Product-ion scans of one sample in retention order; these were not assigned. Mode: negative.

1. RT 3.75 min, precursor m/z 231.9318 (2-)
84.9378   26%; 85.9453   14%; 99.9248   82%; 100.9326   35%; 115.9198   49%; 116.9275   38%; 127.8696   65%; 129.9357   33%; 134.0464   15%; 142.9436   33%; 143.9516   45%; 144.9233   30%; 147.9462   13%; 159.8593   22%; 175.9416   100%; 181.8970   27%; 186.9339   58%; 187.9418   55%; 204.8839   20%; 218.6941   17%; 218.7198   12%; 218.9248   11%

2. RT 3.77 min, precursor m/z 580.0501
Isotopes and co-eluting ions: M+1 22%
60.9190   2%; 70.0797   1%; 78.9579   1%; 91.0865   1%; 367.0349   8%; 491.0471   1%; 540.0312   1%; 559.0377   2%; 560.0444   2%; 580.0500   100%

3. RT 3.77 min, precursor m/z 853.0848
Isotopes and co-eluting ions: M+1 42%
215.9470   56%; 215.9732   100%; 349.8681   15%; 755.2467   16%; 772.1281   15%; 853.0925   74%

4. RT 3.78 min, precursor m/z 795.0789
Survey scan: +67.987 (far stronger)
60.9119   42%; 60.9151   98%; 646.7885   34%; 701.7213   35%; 795.0807   100%

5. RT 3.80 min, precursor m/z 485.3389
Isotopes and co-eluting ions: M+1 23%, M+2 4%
78.9580   5%; 140.0111   3%; 196.0381   10%; 214.0480   2%; 288.2931   100%; 485.3419   6%

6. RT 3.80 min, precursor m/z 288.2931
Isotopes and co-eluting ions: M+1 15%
152.8604   1%; 160.8415   3%; 215.7762   12%; 240.9896   2%; 267.9898   1%; 268.9837   2%; 288.2931   100%

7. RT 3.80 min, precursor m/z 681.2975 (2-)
54.5731   9%; 60.6281   19%; 78.9580   21%; 92.9947   11%; 143.0109   45%; 168.4256   10%; 213.0146   57%; 217.4054   27%; 217.4318   46%; 229.0104   10%; 452.0372   74%; 453.0349   100%; 649.0490   18%; 681.3021   14%

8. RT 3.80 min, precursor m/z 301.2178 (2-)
59.0128   23%; 60.6274   11%; 74.2458   7%; 84.9909   7%; 99.5254   6%; 112.9847   12%; 164.5976   6%; 203.1800   11%; 217.4096   43%; 221.8423   9%; 232.9833   11%; 240.9908   18%; 242.6740   6%; 252.9893   23%; 257.2278   25%; 260.9974   13%; 263.8893   10%; 264.8896   8%; 280.9850   22%; 301.2177   100%

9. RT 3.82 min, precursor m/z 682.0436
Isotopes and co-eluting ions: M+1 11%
57.0005   4%; 60.9160   4%; 60.9232   6%; 78.9580   8%; 90.0749   4%; 92.9947   5%; 143.0109   17%; 213.0145   36%; 224.2322   4%; 239.0128   6%; 301.7057   12%; 453.0342   100%; 547.8080   4%; 617.9293   4%; 650.0549   12%; 677.5583   4%; 682.0432   51%

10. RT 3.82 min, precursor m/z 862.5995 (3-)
218.1996   100%

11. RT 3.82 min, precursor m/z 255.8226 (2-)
219.8454   100%

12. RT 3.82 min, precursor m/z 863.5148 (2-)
435.0185   100%; 580.0461   55%; 650.0515   65%; 701.9468   66%

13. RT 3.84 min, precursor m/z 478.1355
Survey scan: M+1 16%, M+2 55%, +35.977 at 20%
78.9579   5%; 125.8724   43%; 126.8802   20%; 140.0114   3%; 141.8673   9%; 155.8835   7%; 157.8626   13%; 159.8785   2%; 168.8915   9%; 196.0380   9%; 214.0485   2%; 216.0151   11%; 281.2491   100%; 405.1062   97%; 478.1360   4%

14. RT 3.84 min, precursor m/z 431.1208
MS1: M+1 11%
57.0084   3%; 78.9581   6%; 128.8776   4%; 143.0497   5%; 160.8400   2%; 162.8392   2%; 171.0559   8%; 173.0580   41%; 175.0441   3%; 187.0975   4%; 199.0374   55%; 211.0693   3%; 219.1302   10%; 231.0114   8%; 231.0751   100%; 370.9948   2%; 390.9928   7%; 411.0005   11%; 431.1215   24%

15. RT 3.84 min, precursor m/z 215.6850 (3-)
125.8724   100%; 126.8800   3%; 157.8626   24%; 170.8712   3%; 194.9873   4%; 219.1447   2%

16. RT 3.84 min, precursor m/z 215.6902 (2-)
122.8935   2%; 125.8724   100%; 126.8804   7%; 157.8625   28%; 159.0426   2%; 166.9928   3%; 170.8704   4%; 194.9872   4%

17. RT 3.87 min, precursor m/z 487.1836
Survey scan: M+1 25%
73.0397   72%; 85.0398   7%; 100.9154   3%; 173.0582   11%; 180.0309   3%; 215.8129   31%; 219.0433   3%; 259.1066   100%; 288.2943   12%; 289.2958   17%; 290.2992   13%; 487.1823   56%

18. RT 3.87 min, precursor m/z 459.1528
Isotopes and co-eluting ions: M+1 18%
160.8413   2%; 219.1422   5%; 245.0909   100%; 459.1526   26%

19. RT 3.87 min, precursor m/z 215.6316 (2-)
122.8934   3%; 125.8724   100%; 126.8803   6%; 157.8626   32%; 166.9925   3%; 170.8707   4%; 182.8586   2%; 194.9873   4%; 219.1454   3%

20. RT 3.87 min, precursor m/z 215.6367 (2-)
122.8933   2%; 125.8724   100%; 126.8804   7%; 157.8625   30%; 166.9922   4%; 170.8706   4%; 194.9871   6%; 217.5422   7%

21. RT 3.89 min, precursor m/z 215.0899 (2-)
60.5638   2%; 116.9947   3%; 122.8932   4%; 125.8724   100%; 126.8806   6%; 128.9947   4%; 153.1277   4%; 157.8624   26%; 159.0419   3%; 166.9921   8%; 167.0093   2%; 170.8702   4%; 182.8599   9%; 186.8966   3%; 194.9881   12%; 195.0063   3%; 197.1178   4%; 215.0916   3%; 219.1545   5%

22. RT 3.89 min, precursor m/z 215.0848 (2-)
122.8933   5%; 125.8724   100%; 126.8805   5%; 128.9953   3%; 153.1277   3%; 157.8625   26%; 159.0424   3%; 166.9925   10%; 170.8705   5%; 182.8586   9%; 186.8975   3%; 194.9874   14%; 195.0072   4%; 197.1184   3%; 219.1372   6%

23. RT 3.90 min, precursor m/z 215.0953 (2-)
122.8933   4%; 125.8724   100%; 126.8802   8%; 128.9951   3%; 153.1280   2%; 157.8625   29%; 159.0426   3%; 166.9917   5%; 170.8703   6%; 182.8596   8%; 186.8970   3%; 194.9872   12%; 195.0060   3%; 197.1180   2%; 215.0918   2%; 219.1209   2%; 219.1469   3%

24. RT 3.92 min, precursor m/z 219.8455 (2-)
129.8665   2%; 160.8416   11%; 161.8566   1%; 184.8762   1%; 201.8344   1%; 201.8802   1%; 202.8874   2%; 219.8455   100%

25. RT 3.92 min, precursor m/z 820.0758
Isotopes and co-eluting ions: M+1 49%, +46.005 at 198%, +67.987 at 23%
176.8061   18%; 181.1092   16%; 219.0394   94%; 299.7902   19%; 352.0230   20%; 514.4529   23%; 820.0762   100%

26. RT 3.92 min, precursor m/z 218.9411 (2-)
60.7635   9%; 61.9870   6%; 127.8694   7%; 128.8695   7%; 129.8667   17%; 154.9917   6%; 160.8416   100%; 161.8553   5%; 170.9869   10%; 174.9897   34%; 175.0368   9%; 178.9924   19%; 179.0101   6%; 184.8757   8%; 190.9912   11%; 198.9811   19%; 199.0007   18%; 201.8349   22%; 201.8795   6%; 202.8864   11%; 215.7633   41%

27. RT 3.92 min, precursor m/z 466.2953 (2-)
55.1773   3%; 60.9230   3%; 70.7076   3%; 74.8904   3%; 78.9581   29%; 102.9478   4%; 125.8729   5%; 132.9891   3%; 140.0110   3%; 162.8392   3%; 164.8355   15%; 168.0425   10%; 196.0381   8%; 215.7067   4%; 215.7350   11%; 215.7718   12%; 215.8012   4%; 269.2491   100%; 301.6591   5%; 377.2474   7%; 397.9878   3%; 429.9982   4%

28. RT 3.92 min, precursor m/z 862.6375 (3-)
301.7058   75%; 701.7504   100%

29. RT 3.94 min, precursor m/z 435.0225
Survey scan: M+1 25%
60.9177   1%; 152.9957   1%; 233.0074   1%; 327.0095   2%; 347.0106   2%; 367.0111   1%; 374.9846   1%; 395.0081   1%; 415.0129   2%; 435.0233   100%

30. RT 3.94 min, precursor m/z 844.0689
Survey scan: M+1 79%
190.8604   25%; 209.1313   27%; 218.9566   100%; 358.8076   30%; 624.1330   30%; 716.8409   28%

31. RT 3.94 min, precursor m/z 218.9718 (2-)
61.9873   6%; 127.8691   8%; 128.8699   7%; 129.8666   19%; 132.9898   8%; 154.9918   5%; 160.8417   100%; 161.8561   6%; 170.9868   12%; 174.9897   42%; 175.0211   6%; 175.0370   8%; 178.9926   13%; 184.8762   13%; 190.9909   10%; 198.9813   19%; 198.9999   17%; 201.8349   20%; 201.8774   7%; 202.8872   8%

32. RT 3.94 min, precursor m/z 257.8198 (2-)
218.1474   2%; 219.8455   47%; 221.8425   100%; 257.8191   3%

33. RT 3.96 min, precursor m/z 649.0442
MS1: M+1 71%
213.0139   4%; 215.2129   18%; 215.2386   2%; 301.6998   3%; 347.0124   3%; 435.0232   21%; 436.0283   2%; 453.6921   1%; 580.0488   3%; 629.0411   5%; 649.0463   100%

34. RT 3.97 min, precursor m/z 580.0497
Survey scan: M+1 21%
60.0907   1%; 274.7115   1%; 295.2636   1%; 367.0355   9%; 416.9556   1%; 446.6968   1%; 491.0482   2%; 511.0439   1%; 559.0398   2%; 560.0425   2%; 580.0499   100%

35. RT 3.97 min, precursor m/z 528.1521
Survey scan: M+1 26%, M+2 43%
86.0725   3%; 125.8724   57%; 126.8803   31%; 127.8693   3%; 128.8776   4%; 141.8676   14%; 155.8830   5%; 157.8624   13%; 160.8419   8%; 168.8910   7%; 190.9994   3%; 219.1185   14%; 278.3484   3%; 313.7330   3%; 377.6826   3%; 411.9603   3%; 412.0251   3%; 455.1219   100%; 460.9435   3%

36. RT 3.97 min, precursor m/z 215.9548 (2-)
125.8724   100%; 126.8806   8%; 157.8625   26%; 170.8707   4%; 172.9930   2%; 219.1101   4%

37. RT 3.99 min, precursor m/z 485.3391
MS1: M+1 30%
78.9580   5%; 96.9592   3%; 140.0110   4%; 196.0381   9%; 288.2931   100%

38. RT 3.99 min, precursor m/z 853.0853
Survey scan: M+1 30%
72.9732   21%; 213.0140   29%; 219.1169   53%; 219.1415   52%; 305.9293   23%; 385.3078   24%; 853.0842   100%

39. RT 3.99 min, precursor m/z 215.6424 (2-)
122.8936   2%; 125.8724   100%; 126.8803   7%; 157.8625   27%; 166.9921   4%; 170.8702   2%; 182.8593   2%; 194.9871   6%; 219.1320   4%

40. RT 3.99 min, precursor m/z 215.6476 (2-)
122.8933   3%; 125.8725   100%; 126.8802   7%; 157.8626   28%; 159.0423   2%; 166.9922   4%; 170.8705   4%; 194.9879   7%

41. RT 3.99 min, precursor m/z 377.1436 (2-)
60.6869   19%; 66.9396   8%; 78.3004   7%; 99.9248   77%; 100.1240   7%; 100.9328   25%; 115.9200   33%; 116.9278   100%; 118.5757   7%; 119.0680   7%; 129.1866   7%; 149.7992   7%; 162.8385   9%; 173.0200   8%; 216.4819   74%; 290.9883   12%; 296.9970   11%; 301.6619   11%; 336.9987   11%; 356.9829   23%; 377.1422   45%

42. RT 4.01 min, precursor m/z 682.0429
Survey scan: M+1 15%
60.9142   6%; 60.9188   4%; 60.9221   5%; 63.9427   4%; 78.9580   5%; 92.9945   4%; 143.0109   18%; 213.0147   34%; 259.7579   4%; 370.3006   4%; 405.0883   5%; 453.0339   100%; 650.0536   8%; 682.0425   39%

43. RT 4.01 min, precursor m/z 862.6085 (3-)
701.6647   100%

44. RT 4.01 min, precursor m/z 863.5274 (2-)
172.6232   19%; 218.1991   100%; 435.0189   74%; 475.0343   23%; 580.0522   21%; 650.0518   33%; 853.3099   19%

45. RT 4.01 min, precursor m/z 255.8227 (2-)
217.8501   2%; 219.8455   100%

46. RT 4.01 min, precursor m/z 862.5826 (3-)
862.0717   23%; 863.0681   100%

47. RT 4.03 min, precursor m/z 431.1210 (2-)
57.0084   6%; 60.9234   7%; 78.9580   2%; 86.8423   3%; 126.8807   5%; 143.0494   4%; 149.7261   3%; 160.8430   3%; 163.0165   3%; 171.0565   7%; 173.0579   48%; 187.0976   4%; 188.5978   2%; 199.0374   69%; 231.0105   5%; 231.0752   100%; 301.6542   8%; 303.1039   3%; 331.0005   2%; 390.9927   8%; 411.0038   15%; 431.1198   34%

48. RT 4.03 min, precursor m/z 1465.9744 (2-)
102.6862   22%; 188.3850   24%; 206.4944   23%; 219.1128   100%; 240.6614   26%; 257.7744   24%; 490.5917   26%; 1306.0001   36%

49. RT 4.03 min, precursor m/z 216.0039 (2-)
60.9244   2%; 61.9875   2%; 122.8934   2%; 125.8724   100%; 126.8806   8%; 157.8625   28%; 170.8708   4%; 172.9923   6%

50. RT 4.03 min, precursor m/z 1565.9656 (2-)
138.1321   15%; 142.9914   15%; 146.7853   15%; 216.4430   100%; 218.2332   16%; 253.3416   17%; 300.8640   15%; 456.2401   16%

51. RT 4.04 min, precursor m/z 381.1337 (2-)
60.3869   2%; 60.6896   5%; 60.6927   3%; 87.9710   2%; 96.9590   18%; 104.8925   2%; 125.8720   3%; 133.3888   2%; 154.0534   12%; 208.0761   11%; 216.4225   4%; 216.4482   21%; 240.0653   11%; 259.5694   3%; 300.9925   3%; 320.9949   4%; 321.4039   3%; 337.3132   3%; 340.9895   10%; 361.0013   6%; 381.1350   100%

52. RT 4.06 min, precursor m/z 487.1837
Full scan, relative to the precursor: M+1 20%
73.0397   76%; 85.0398   5%; 89.0539   3%; 95.0046   3%; 160.8410   10%; 173.0580   10%; 179.1085   3%; 215.8123   34%; 235.1852   3%; 259.1068   100%; 288.2928   5%; 289.2965   7%; 343.8277   3%; 450.1517   3%; 487.1843   60%

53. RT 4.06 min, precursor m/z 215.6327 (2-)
122.8933   3%; 125.8724   100%; 126.8803   7%; 128.9951   2%; 157.8625   27%; 166.9916   3%; 170.8708   5%; 182.8567   2%; 194.9872   5%; 219.1440   3%

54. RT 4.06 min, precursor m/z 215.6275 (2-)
122.8934   2%; 125.8724   100%; 126.8803   7%; 128.9952   2%; 157.8625   28%; 159.0421   2%; 166.9919   3%; 170.8711   4%; 194.9872   6%; 219.1198   3%

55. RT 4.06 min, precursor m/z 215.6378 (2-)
122.8935   3%; 125.8724   100%; 126.8803   7%; 157.8625   30%; 166.9925   4%; 170.8697   4%; 194.9879   5%; 219.1077   2%

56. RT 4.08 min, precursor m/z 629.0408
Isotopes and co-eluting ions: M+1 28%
226.0766   1%; 496.1693   1%; 609.0317   3%; 629.0392   100%

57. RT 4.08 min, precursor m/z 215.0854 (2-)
116.9952   2%; 122.8933   4%; 125.8725   100%; 126.8802   7%; 128.9955   3%; 153.1281   3%; 157.8626   29%; 159.0422   2%; 166.9923   8%; 170.8705   4%; 182.8600   7%; 186.8971   2%; 194.9874   10%; 195.0074   2%; 197.1182   3%; 219.1370   3%; 219.1627   2%

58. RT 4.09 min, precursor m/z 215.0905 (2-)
60.9134   3%; 116.9946   2%; 122.8935   5%; 125.8725   100%; 126.8802   6%; 153.1277   3%; 157.8625   31%; 159.0410   2%; 166.9920   6%; 170.8706   4%; 182.8588   7%; 194.9871   12%; 195.0066   3%; 215.0906   5%

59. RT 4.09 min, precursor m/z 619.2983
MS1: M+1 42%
60.9131   15%; 78.9580   61%; 90.9112   6%; 145.0046   9%; 215.0835   22%; 215.1096   67%; 267.1166   17%; 285.1283   7%; 339.7837   6%; 351.1743   73%; 375.4226   5%; 422.2240   6%; 427.4053   6%; 619.2964   100%

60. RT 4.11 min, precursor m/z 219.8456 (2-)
129.8664   2%; 160.8415   8%; 161.8559   1%; 166.8661   1%; 184.8766   1%; 201.8349   2%; 201.8797   1%; 202.8867   2%; 219.8454   100%

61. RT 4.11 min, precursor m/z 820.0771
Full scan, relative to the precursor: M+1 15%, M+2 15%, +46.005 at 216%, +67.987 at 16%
99.0449   15%; 430.9246   15%; 633.2047   17%; 820.0726   100%

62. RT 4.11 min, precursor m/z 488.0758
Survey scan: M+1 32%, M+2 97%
73.0398   9%; 125.8729   3%; 160.8416   100%; 217.0607   7%; 259.1070   8%; 260.1107   4%; 453.1084   3%; 488.0767   22%

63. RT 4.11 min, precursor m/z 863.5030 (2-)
60.9132   68%; 60.9163   35%; 82.9151   36%; 121.0186   39%; 121.5297   40%; 126.1480   41%; 160.5295   34%; 213.0151   100%; 375.7745   38%; 562.6987   41%; 702.3588   63%

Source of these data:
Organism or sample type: Danio rerio
Acquired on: Thermo Q Exactive HF-X Orbitrap
Genotype: tango2 mutant
Time: 4 weeks
Material: muscle
Method: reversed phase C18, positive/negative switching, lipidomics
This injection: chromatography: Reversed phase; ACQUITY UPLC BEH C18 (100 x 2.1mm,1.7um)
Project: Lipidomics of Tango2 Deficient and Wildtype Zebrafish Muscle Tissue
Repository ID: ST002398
